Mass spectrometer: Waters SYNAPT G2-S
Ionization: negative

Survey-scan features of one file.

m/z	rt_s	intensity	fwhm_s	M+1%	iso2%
255.123	201	1.2e3	33	-	-
251.092	201	1.0e3	24	-	-
309.044	201	8.1e2	20	-	-
291.086	201	7.1e2	15	-	-
493.169	201	6.4e2	33	-	-
307.117	201	6.3e2	32	-	-
221.046	201	4.1e2	28	-	-
318.136	201	3.9e2	28	-	-
451.158	205	1.3e3	37	-	-
367.049	205	1.2e3	41	-	-
167.071	205	1.2e3	20	-	-
179.071	205	8.1e2	28	-	-
429.211	205	7.3e2	45	-	-
471.091	205	2.9e2	40	-	-
349.093	208	9.8e2	15	-	-
233.082	208	8.4e2	82	-	-
347.170	213	1.3e3	40	-	-
247.027	213	5.3e2	24	-	-
247.097	213	3.0e2	78	-	-
267.122	217	1.0e3	40	-	-
506.222	217	6.0e2	20	-	-
407.096	217	4.3e2	41	-	-
415.064	221	5.4e2	33	-	-
381.119	225	1.5e3	25	-	-
171.103	225	1.3e3	28	-	-
403.101	225	8.8e2	28	-	-
317.160	225	8.5e2	40	-	-
341.035	225	6.3e2	33	-	-
235.097	225	6.1e2	20	-	-
353.034	225	5.7e2	16	-	-
491.117	225	5.0e2	36	-	-
331.140	225	3.4e2	23	-	-
473.129	230	1.5e3	23	-	-
441.175	230	6.6e2	36	-	-
495.110	230	6.3e2	16	-	-
529.060	230	6.2e2	25	-	-
305.101	230	5.2e2	25	-	-
339.017	230	4.6e2	23	-	-
229.143	233	1.5e3	23	-	-
377.144	233	1.5e3	25	-	-
